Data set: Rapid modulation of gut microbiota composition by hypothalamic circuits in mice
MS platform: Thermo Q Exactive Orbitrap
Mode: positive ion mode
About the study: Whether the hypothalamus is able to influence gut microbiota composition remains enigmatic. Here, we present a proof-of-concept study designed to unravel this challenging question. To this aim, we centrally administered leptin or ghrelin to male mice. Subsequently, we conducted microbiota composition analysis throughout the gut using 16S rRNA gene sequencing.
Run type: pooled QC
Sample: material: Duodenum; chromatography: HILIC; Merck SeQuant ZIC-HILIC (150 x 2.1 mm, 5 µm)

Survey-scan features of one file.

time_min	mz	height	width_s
6.14	166.0975	4.4e4	36
6.14	538.2800	4.2e4	56
6.14	105.9534	4.0e4	52
6.14	170.0964	3.9e4	39
6.14	227.1388	3.9e4	36
6.14	169.1334	3.7e4	46
6.14	162.1124	3.7e4	26
6.14	786.5992	3.6e4	29
6.14	90.0938	3.4e4	26
6.14	97.0396	3.2e4	62
6.14	115.0502	2.9e4	42
6.14	69.0448	2.8e4	13
6.19	81.0463	2.5e5	26
6.19	450.2847	2.2e5	13
6.19	205.0818	1.8e5	13
6.19	312.2164	1.7e5	16
6.19	144.1019	1.6e5	29
6.19	550.3514	1.1e5	23
6.19	663.3333	4.4e4	16
6.19	117.1022	3.4e4	32
6.19	144.1746	3.0e4	19
6.25	130.1590	1.5e6	26
6.25	384.2739	1.1e6	13
6.25	249.1078	1.3e5	13
6.25	574.3131	1.1e5	13
6.25	298.2010	9.7e4	16
6.25	97.0759	5.7e4	29
6.25	424.3052	3.1e4	33
6.25	114.0696	2.8e4	29
6.30	328.3206	1.1e6	23
6.30	158.1539	8.2e5	20
6.30	67.0418	3.2e5	59
6.30	761.3020	3.2e5	13
6.30	246.1082	1.1e5	13
6.30	382.2585	9.3e4	19
6.30	310.3101	6.9e4	26
6.30	125.1073	5.9e4	29
6.30	226.1437	3.9e4	19
6.30	89.0708	3.8e4	81
6.30	383.2286	3.2e4	13
6.30	200.1029	2.6e4	39
6.36	358.2583	8.2e5	10
6.36	142.1226	4.8e5	16
6.36	286.2010	4.1e5	13
6.36	476.3016	2.1e5	13
6.36	213.1232	1.2e5	23
6.36	172.1331	1.1e5	20
6.36	717.5241	3.6e4	23
6.36	126.0207	3.5e4	40
6.36	105.0448	2.8e4	42
6.41	166.0723	8.3e5	13
6.41	274.2010	6.6e5	13
6.41	282.2787	5.6e5	13
6.41	230.1749	4.5e5	10
6.41	83.0806	4.0e5	52
6.41	83.0397	3.5e5	36
6.41	142.0863	3.4e5	20
6.41	200.1644	3.0e5	26
6.41	363.1329	2.0e5	13
6.41	83.0409	1.9e5	39
6.41	201.0870	1.8e5	16
6.41	216.1019	1.7e5	13
6.41	804.5896	1.6e5	13
6.41	350.2067	1.5e5	13
6.41	416.3369	1.5e5	13
6.41	150.0582	1.1e5	20
6.41	412.2690	9.3e4	16
6.41	217.1334	9.1e4	10
6.41	356.2428	8.2e4	13
6.41	696.4158	7.2e4	20
6.41	533.3791	6.8e4	20
6.41	82.0653	3.4e4	40
6.41	178.1226	3.0e4	20
6.41	153.0407	2.8e4	33
6.41	75.0553	2.7e4	20
6.47	428.3003	1.1e6	10
6.47	84.0574	9.4e5	49
6.47	402.2846	8.0e5	10
6.47	218.1134	5.4e5	13
6.47	774.5423	4.0e5	13
6.47	298.2737	3.6e5	13
6.47	180.1018	1.3e5	13
6.47	330.2383	6.4e4	13
6.47	806.6026	6.1e4	16
6.47	159.0764	4.7e4	16
6.47	170.0925	3.6e4	69
6.52	752.5583	1.4e6	13
6.52	224.0950	4.3e5	13
6.52	74.0601	4.2e5	27
6.52	286.2737	3.4e5	10
6.52	780.5893	2.8e5	20
6.52	398.2897	2.3e5	13
6.52	184.0638	2.1e5	16
6.52	149.1073	3.7e4	36
6.52	330.2277	3.3e4	17
6.58	724.5269	1.4e6	13
6.58	790.5370	4.6e5	13
6.58	164.0739	4.6e5	13
6.58	400.2689	3.0e5	10
6.58	359.1921	1.3e5	13
